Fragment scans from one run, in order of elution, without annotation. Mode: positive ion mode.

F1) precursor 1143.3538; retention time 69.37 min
390.041 : 627
450.233 : 221
472.093 : 279
697.966 : 376
798.542 : 264
805.640 : 244
829.645 : 260
967.098 : 369
1057.170 : 323
1082.324 : 246
1085.778 : 294
1086.820 : 261
1094.394 : 232
1100.415 : 314
1108.236 : 216
1116.626 : 745
1126.617 : 1000
1140.249 : 388

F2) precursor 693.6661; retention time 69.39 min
95.084 : 44
97.100 : 29
109.100 : 27
111.116 : 32
123.116 : 36
184.071 : 1000
185.074 : 118
339.287 : 26
400.988 : 24

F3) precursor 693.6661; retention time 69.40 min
313.279 : 83
339.370 : 223
341.301 : 93
357.359 : 123
379.426 : 82
383.023 : 89
426.357 : 205
451.374 : 134
525.284 : 105
542.203 : 78
571.520 : 84
595.788 : 63
619.150 : 85
644.718 : 101
665.045 : 122
673.020 : 58
675.802 : 1000
688.297 : 75

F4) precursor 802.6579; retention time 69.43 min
183.981 : 1000
184.828 : 29
519.571 : 24
520.411 : 52
547.621 : 21
550.416 : 22
573.495 : 33
574.505 : 49
576.134 : 34
619.876 : 29
744.919 : 24
784.624 : 32

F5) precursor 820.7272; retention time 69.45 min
95.084 : 182
97.100 : 106
109.100 : 170
111.115 : 58
121.099 : 85
123.115 : 101
135.115 : 94
146.980 : 54
149.130 : 53
184.071 : 390
211.202 : 66
237.218 : 111
265.249 : 157
521.448 : 1000
547.464 : 98
549.480 : 688
575.495 : 479
603.525 : 180

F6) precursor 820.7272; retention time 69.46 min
184.060 : 145
334.998 : 130
424.227 : 110
464.412 : 134
490.145 : 163
521.560 : 1000
549.645 : 382
566.485 : 130
685.741 : 147
696.671 : 258
733.654 : 106
736.492 : 206
761.618 : 514
762.672 : 139
777.246 : 142
801.350 : 286
802.615 : 360
811.474 : 316

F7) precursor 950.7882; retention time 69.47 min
93.069 : 192
95.084 : 451
97.100 : 368
107.084 : 168
109.100 : 1000
111.115 : 108
121.100 : 400
125.094 : 178
135.115 : 318
149.130 : 224
155.105 : 136
184.071 : 351
247.238 : 119
265.249 : 290
306.003 : 224
339.284 : 168
493.381 : 172
603.526 : 205

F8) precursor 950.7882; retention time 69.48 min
463.495 : 191
465.428 : 204
491.373 : 104
493.448 : 872
509.416 : 631
603.668 : 1000
605.649 : 90
619.594 : 157
623.661 : 184
669.704 : 124
671.599 : 152
679.705 : 215
763.837 : 548
773.734 : 144
774.821 : 109
791.768 : 305
792.865 : 157
933.218 : 102

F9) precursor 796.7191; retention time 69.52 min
183.995 : 90
495.519 : 227
496.488 : 604
497.486 : 594
521.527 : 131
522.529 : 431
523.486 : 614
524.515 : 391
525.521 : 385
549.522 : 205
550.507 : 632
551.515 : 1000
577.612 : 70
578.581 : 315
579.547 : 548
737.570 : 695
778.757 : 74
779.745 : 393

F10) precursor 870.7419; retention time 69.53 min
184.053 : 133
269.203 : 53
287.198 : 49
523.527 : 145
549.526 : 960
571.574 : 117
573.559 : 56
575.604 : 51
597.564 : 225
599.573 : 74
603.745 : 45
625.592 : 237
812.906 : 46
814.755 : 69
835.803 : 53
852.755 : 116
853.746 : 1000
870.739 : 378

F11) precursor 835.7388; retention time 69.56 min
365.295 : 261
369.306 : 178
439.294 : 353
464.483 : 173
511.319 : 330
520.622 : 343
549.375 : 175
580.117 : 377
584.170 : 171
691.763 : 181
707.332 : 297
737.599 : 165
744.203 : 243
777.131 : 1000
777.974 : 284
799.715 : 176
817.585 : 270
819.936 : 153

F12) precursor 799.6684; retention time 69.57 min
495.491 : 63
515.395 : 35
517.434 : 444
521.544 : 94
523.624 : 38
543.464 : 609
545.468 : 430
547.389 : 57
549.572 : 118
557.520 : 54
571.480 : 1000
572.466 : 47
573.517 : 43
577.590 : 59
599.596 : 463
627.647 : 54
740.823 : 94
782.032 : 42

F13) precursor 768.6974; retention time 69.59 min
184.005 : 107
184.878 : 22
467.466 : 78
495.492 : 973
509.489 : 94
523.524 : 1000
551.603 : 166
579.632 : 107
709.553 : 878
710.847 : 22
725.421 : 27
750.717 : 64
751.837 : 44

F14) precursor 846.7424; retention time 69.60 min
95.084 : 243
97.100 : 113
109.100 : 194
111.115 : 69
121.099 : 207
123.115 : 149
135.115 : 216
149.130 : 107
184.071 : 243
219.207 : 86
237.218 : 235
265.249 : 165
547.464 : 824
549.480 : 85
575.495 : 1000
577.510 : 106
601.511 : 75
603.525 : 90

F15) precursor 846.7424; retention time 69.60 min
547.515 : 629
549.549 : 34
573.660 : 50
575.538 : 1000
577.543 : 159
601.644 : 72
603.657 : 74
811.861 : 31
829.842 : 379

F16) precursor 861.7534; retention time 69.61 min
184.038 : 291
215.257 : 201
465.718 : 215
553.640 : 224
576.859 : 196
605.724 : 454
607.586 : 222
641.563 : 229
647.719 : 636
727.610 : 314
737.723 : 471
801.772 : 679
805.594 : 550
815.897 : 289
825.353 : 234
843.537 : 1000
844.511 : 741
852.502 : 296

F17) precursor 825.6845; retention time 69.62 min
515.500 : 40
521.551 : 95
543.550 : 852
544.461 : 32
545.571 : 50
547.407 : 23
549.539 : 116
569.499 : 402
571.492 : 1000
572.268 : 34
573.506 : 22
575.643 : 71
597.532 : 713
598.506 : 24
599.643 : 94
625.609 : 216
766.709 : 100

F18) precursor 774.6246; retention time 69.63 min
184.167 : 910
517.524 : 226
518.525 : 1000
521.341 : 188
523.500 : 148
524.548 : 375
545.653 : 316
546.538 : 561
552.566 : 195
573.573 : 298
575.447 : 236
622.665 : 151
716.964 : 373
731.353 : 299
739.852 : 139
756.512 : 211
757.323 : 207
758.435 : 419

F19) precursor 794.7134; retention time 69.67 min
184.057 : 37
493.569 : 87
495.442 : 452
521.505 : 737
523.548 : 1000
549.509 : 613
551.607 : 71
577.573 : 310
605.655 : 66
735.646 : 135
777.760 : 132

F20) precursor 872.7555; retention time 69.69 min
183.925 : 486
464.510 : 100
465.403 : 100
490.411 : 284
492.469 : 166
519.629 : 147
573.541 : 1000
575.672 : 729
601.632 : 498
603.645 : 306
641.729 : 136
788.731 : 93
812.622 : 292
813.704 : 361
838.012 : 106
854.007 : 153
854.862 : 491
855.890 : 950

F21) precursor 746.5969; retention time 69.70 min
184.096 : 1000
185.072 : 262
407.298 : 60
482.494 : 73
483.566 : 79
491.540 : 79
509.600 : 85
545.649 : 67
548.516 : 71
565.263 : 90
649.581 : 129
689.767 : 116
704.578 : 85
709.869 : 79
728.020 : 248
728.943 : 156
729.697 : 323
730.398 : 97

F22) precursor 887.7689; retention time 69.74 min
184.018 : 41
463.235 : 26
549.655 : 30
603.194 : 26
605.502 : 31
606.486 : 19
630.002 : 19
631.596 : 68
645.721 : 40
656.279 : 16
687.547 : 20
827.852 : 36
829.018 : 40
846.049 : 18
869.635 : 126
870.694 : 105
879.216 : 35
887.780 : 1000

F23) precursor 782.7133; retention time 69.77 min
349.288 : 107
470.976 : 130
487.192 : 125
537.526 : 108
565.388 : 100
588.747 : 89
599.550 : 588
628.916 : 146
661.463 : 187
670.512 : 165
686.802 : 191
722.839 : 261
723.686 : 1000
746.778 : 99
764.460 : 711
765.183 : 180
767.258 : 128
780.681 : 92

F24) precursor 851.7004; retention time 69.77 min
95.084 : 26
109.100 : 19
146.980 : 28
184.071 : 52
399.992 : 19
400.991 : 26
547.464 : 90
549.479 : 76
569.445 : 101
571.461 : 69
573.480 : 39
575.495 : 110
595.461 : 46
597.477 : 110
601.510 : 39
623.492 : 44
792.584 : 19
851.698 : 1000

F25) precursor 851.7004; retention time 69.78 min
547.622 : 68
549.507 : 53
569.482 : 745
571.505 : 539
573.599 : 42
575.565 : 119
595.535 : 335
596.479 : 26
597.540 : 1000
598.488 : 57
599.515 : 34
601.569 : 38
623.554 : 364
625.608 : 70
792.691 : 115

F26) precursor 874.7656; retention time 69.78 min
95.084 : 247
97.100 : 96
109.100 : 169
121.100 : 143
123.115 : 118
135.115 : 125
137.131 : 77
184.071 : 1000
185.074 : 103
263.233 : 100
573.479 : 112
574.483 : 343
575.488 : 472
576.498 : 463
577.501 : 464
601.506 : 127
602.514 : 333
603.517 : 385

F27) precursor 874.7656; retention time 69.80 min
184.065 : 53
492.458 : 50
573.584 : 68
574.566 : 306
575.552 : 366
576.601 : 299
577.526 : 315
600.703 : 156
601.589 : 173
602.607 : 277
603.675 : 341
605.594 : 58
619.690 : 109
621.695 : 55
815.770 : 186
839.969 : 69
856.603 : 148
857.813 : 1000

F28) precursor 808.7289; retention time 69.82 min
279.126 : 282
335.261 : 289
406.446 : 133
509.570 : 127
600.335 : 336
608.423 : 157
625.420 : 367
628.799 : 205
684.428 : 391
697.421 : 529
749.558 : 1000
750.621 : 174
752.678 : 199
753.486 : 211
765.741 : 232
779.100 : 250
782.661 : 164
790.934 : 187

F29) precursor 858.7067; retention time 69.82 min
184.040 : 1000
185.136 : 97
478.444 : 64
535.746 : 66
561.709 : 50
573.959 : 54
575.168 : 133
601.787 : 69
631.748 : 55
770.333 : 60
781.878 : 65
786.005 : 54
798.875 : 100
799.809 : 64
800.755 : 67
840.251 : 218
841.160 : 220
841.981 : 109

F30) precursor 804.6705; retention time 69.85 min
184.105 : 990
502.503 : 266
548.552 : 172
580.980 : 190
592.399 : 217
621.646 : 186
632.407 : 174
655.532 : 267
744.625 : 178
745.673 : 315
746.802 : 240
760.467 : 257
761.456 : 189
768.921 : 245
774.144 : 217
776.502 : 186
786.893 : 1000
787.932 : 257

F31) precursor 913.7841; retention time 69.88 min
551.501 : 92
566.605 : 134
631.732 : 57
633.859 : 59
640.588 : 74
645.729 : 62
657.484 : 58
663.569 : 57
772.709 : 145
837.396 : 82
850.660 : 82
853.581 : 246
854.719 : 123
855.700 : 123
884.143 : 173
894.991 : 235
895.758 : 1000
896.802 : 431

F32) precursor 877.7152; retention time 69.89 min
95.084 : 18
109.100 : 12
121.100 : 9
123.115 : 9
135.115 : 9
146.980 : 10
184.070 : 35
573.479 : 57
575.495 : 103
577.510 : 19
595.461 : 80
597.477 : 115
599.493 : 69
601.510 : 28
621.476 : 82
623.492 : 43
818.599 : 11
877.714 : 1000

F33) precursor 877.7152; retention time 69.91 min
567.540 : 22
571.526 : 64
573.668 : 60
575.572 : 114
595.560 : 648
596.551 : 23
597.571 : 1000
598.609 : 38
599.601 : 280
600.646 : 20
601.626 : 30
621.560 : 721
622.650 : 37
623.677 : 344
624.646 : 25
625.675 : 36
649.711 : 54
818.726 : 109

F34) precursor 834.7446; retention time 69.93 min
95.084 : 967
97.100 : 386
109.100 : 665
111.115 : 226
121.100 : 568
123.115 : 316
135.115 : 447
137.131 : 175
149.130 : 268
184.071 : 1000
185.074 : 234
186.075 : 161
265.249 : 171
535.464 : 506
549.480 : 317
563.495 : 327
575.494 : 170
589.509 : 207

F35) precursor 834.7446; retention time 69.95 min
196.045 : 254
509.591 : 247
548.133 : 199
577.803 : 330
579.116 : 551
622.245 : 280
652.025 : 194
663.880 : 228
702.333 : 228
706.303 : 265
706.980 : 257
775.449 : 519
776.820 : 252
791.771 : 331
794.139 : 245
816.605 : 1000
817.716 : 204
828.910 : 609

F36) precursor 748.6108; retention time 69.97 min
184.126 : 898
184.964 : 247
409.471 : 242
527.527 : 203
561.511 : 296
580.428 : 273
622.261 : 189
660.175 : 193
664.827 : 179
691.874 : 184
693.531 : 193
706.146 : 355
707.447 : 187
711.671 : 235
714.009 : 231
721.902 : 214
730.689 : 485
731.694 : 1000

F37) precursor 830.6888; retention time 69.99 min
183.968 : 1000
324.995 : 24
489.286 : 22
573.796 : 44
574.737 : 56
577.428 : 29
578.398 : 55
602.537 : 33
604.720 : 21
606.752 : 21
770.650 : 38
771.508 : 20
812.053 : 60
812.903 : 59

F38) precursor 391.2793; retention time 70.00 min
113.054 : 246
148.951 : 611
166.968 : 151
251.130 : 34
260.981 : 108
279.125 : 1000
331.044 : 75
349.149 : 34
373.342 : 184
374.301 : 49

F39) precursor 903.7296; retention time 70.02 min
95.084 : 21
109.100 : 13
121.100 : 15
135.115 : 13
146.979 : 9
149.130 : 8
184.071 : 80
185.074 : 8
265.249 : 19
599.494 : 131
601.510 : 71
603.526 : 49
621.477 : 188
623.492 : 106
625.508 : 60
649.507 : 8
844.622 : 9
903.728 : 1000

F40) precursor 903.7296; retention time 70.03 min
574.630 : 22
597.570 : 43
599.643 : 68
601.649 : 45
603.609 : 24
621.584 : 1000
622.510 : 63
623.580 : 522
624.649 : 43
625.577 : 334
626.639 : 21
645.611 : 22
646.591 : 54
647.720 : 37
649.592 : 34
843.715 : 30
844.727 : 44
886.041 : 21

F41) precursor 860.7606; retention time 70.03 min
93.069 : 84
95.084 : 330
97.100 : 161
107.084 : 81
109.100 : 221
111.115 : 88
121.100 : 254
123.115 : 110
135.115 : 246
137.131 : 79
149.130 : 122
184.071 : 1000
185.074 : 97
251.234 : 61
265.249 : 75
561.479 : 185
575.495 : 134
589.510 : 144

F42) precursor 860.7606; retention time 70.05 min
184.034 : 361
530.701 : 159
561.466 : 721
576.652 : 342
589.594 : 1000
604.987 : 240
619.599 : 144
730.925 : 228
762.813 : 146
802.356 : 122
803.119 : 281
804.705 : 127
816.730 : 275
824.648 : 139
842.214 : 595
842.961 : 366
843.960 : 418
844.689 : 191

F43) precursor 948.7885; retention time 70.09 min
293.237 : 20
311.224 : 43
339.229 : 23
601.569 : 30
603.579 : 1000
649.524 : 230
913.808 : 23
931.795 : 271

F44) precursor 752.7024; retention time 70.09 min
93.069 : 131
95.084 : 163
107.084 : 129
109.100 : 110
119.084 : 209
121.100 : 192
133.084 : 147
133.099 : 158
184.070 : 133
203.176 : 153
294.311 : 125
316.899 : 147
361.268 : 652
389.300 : 504
392.287 : 260
398.991 : 204
399.992 : 323
400.992 : 1000

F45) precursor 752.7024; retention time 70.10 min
403.443 : 243
455.445 : 164
505.529 : 139
513.606 : 148
589.696 : 160
597.636 : 307
611.297 : 234
632.578 : 255
692.866 : 474
694.056 : 278
695.005 : 322
695.697 : 211
717.939 : 415
734.250 : 591
735.094 : 1000
736.002 : 356
736.828 : 413
745.277 : 147

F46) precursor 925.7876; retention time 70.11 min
93.069 : 303
95.084 : 857
97.100 : 282
107.084 : 310
109.100 : 555
121.099 : 562
123.115 : 294
133.099 : 229
135.115 : 416
149.130 : 272
184.071 : 1000
265.249 : 243
579.516 : 380
580.520 : 236
602.513 : 354
625.508 : 333
626.512 : 713
628.529 : 505

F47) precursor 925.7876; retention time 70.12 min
575.764 : 42
576.671 : 52
577.625 : 39
578.676 : 109
579.665 : 180
580.727 : 99
601.753 : 47
602.615 : 87
603.640 : 42
625.616 : 93
626.673 : 184
628.701 : 61
654.695 : 55
865.651 : 35
869.903 : 54
890.942 : 49
907.799 : 83
908.857 : 1000

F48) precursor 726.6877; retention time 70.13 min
95.084 : 586
97.100 : 243
109.100 : 543
121.099 : 387
123.115 : 233
133.084 : 744
137.131 : 250
177.108 : 324
265.983 : 250
266.986 : 617
309.277 : 248
320.327 : 753
337.271 : 354
348.356 : 332
363.284 : 1000
400.990 : 404
543.488 : 323
708.723 : 469

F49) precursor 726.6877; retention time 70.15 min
268.195 : 252
315.294 : 348
320.301 : 466
390.312 : 186
593.090 : 316
612.822 : 170
653.967 : 325
655.676 : 193
668.778 : 688
681.519 : 211
682.602 : 202
695.811 : 153
697.417 : 393
705.233 : 200
707.851 : 282
708.748 : 832
709.561 : 209
710.909 : 1000

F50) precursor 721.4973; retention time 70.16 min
184.036 : 587
401.243 : 259
427.520 : 286
436.756 : 273
519.359 : 289
547.462 : 276
566.640 : 503
594.562 : 730
595.611 : 263
614.408 : 1000
648.028 : 277
661.648 : 594
665.440 : 257
674.954 : 399
679.298 : 347
685.137 : 290
702.776 : 427
704.455 : 284

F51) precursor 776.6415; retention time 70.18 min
184.123 : 465
250.146 : 144
408.348 : 175
507.482 : 138
520.601 : 357
552.740 : 167
593.892 : 136
648.444 : 345
652.573 : 186
664.920 : 199
682.509 : 354
691.529 : 190
715.929 : 161
716.705 : 232
740.560 : 189
751.792 : 161
759.024 : 1000
767.703 : 367

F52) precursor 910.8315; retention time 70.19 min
95.084 : 86
184.070 : 1000
204.173 : 44
261.041 : 44
271.937 : 43
340.061 : 48
397.716 : 49
423.311 : 52
488.542 : 50
563.495 : 131
577.517 : 64
584.844 : 50
589.507 : 60
611.492 : 49
637.521 : 49
669.084 : 45
785.880 : 50
894.409 : 48

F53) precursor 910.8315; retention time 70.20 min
563.553 : 338
565.711 : 115
577.652 : 355
589.534 : 244
603.626 : 56
611.640 : 448
623.661 : 139
637.676 : 365
651.670 : 305
847.677 : 98
850.857 : 189
851.734 : 259
854.792 : 58
875.924 : 1000
876.622 : 74
891.881 : 61
892.847 : 307
893.806 : 579

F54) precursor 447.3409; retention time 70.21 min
141.078 : 565
149.007 : 56
289.061 : 1000
307.163 : 293
387.228 : 23
411.367 : 25
429.451 : 100
430.364 : 37

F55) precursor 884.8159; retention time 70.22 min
184.127 : 1000
438.376 : 78
450.008 : 85
504.420 : 136
555.557 : 98
618.781 : 104
628.104 : 170
631.654 : 88
698.766 : 97
822.536 : 143
824.646 : 160
825.786 : 266
826.957 : 235
841.821 : 93
848.840 : 76
866.153 : 136
866.987 : 969
867.957 : 449

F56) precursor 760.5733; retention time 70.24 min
184.032 : 1000
281.056 : 22
505.204 : 35
547.454 : 42
619.804 : 33
741.870 : 27
742.736 : 71
743.678 : 64

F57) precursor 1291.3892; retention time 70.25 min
331.071 : 150
369.215 : 104
555.731 : 150
811.739 : 126
886.000 : 132
929.945 : 151
1058.149 : 128
1073.032 : 183
1146.853 : 105
1201.969 : 111
1214.382 : 107
1232.220 : 553
1233.502 : 197
1234.347 : 358
1251.005 : 104
1270.078 : 222
1274.408 : 1000
1275.304 : 281

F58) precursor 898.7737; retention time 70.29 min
287.142 : 73
313.219 : 42
549.619 : 53
551.615 : 125
575.484 : 53
577.578 : 774
597.642 : 21
599.541 : 229
601.528 : 65
603.536 : 64
625.557 : 297
627.627 : 48
653.709 : 29
863.835 : 55
881.765 : 1000

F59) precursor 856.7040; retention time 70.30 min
184.033 : 1000
473.421 : 66
550.763 : 109
571.337 : 93
572.728 : 342
573.573 : 285
574.564 : 225
592.522 : 104
598.691 : 66
599.599 : 131
600.585 : 217
601.554 : 73
602.618 : 66
626.321 : 60
627.494 : 149
798.910 : 80
837.906 : 124
838.954 : 107

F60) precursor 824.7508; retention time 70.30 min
522.750 : 27
523.578 : 293
524.554 : 896
525.530 : 827
549.587 : 238
550.553 : 830
551.540 : 1000
552.539 : 170
553.544 : 182
577.633 : 145
578.593 : 705
579.592 : 933
765.659 : 133
806.794 : 30
807.780 : 341

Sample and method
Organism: Homo sapiens
MS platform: LTQ Orbitrap Velos
Strain: Calu-3
Treatment: pandemic H1N1 influenza virus (Cal04)
Method: lipidomics LC-MS/MS, positive mode, C18 column, LTQ Orbitrap Velos
Extract: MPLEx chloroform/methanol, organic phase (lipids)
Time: 0 h
Material: cultured lung cells, lipid extract
Study: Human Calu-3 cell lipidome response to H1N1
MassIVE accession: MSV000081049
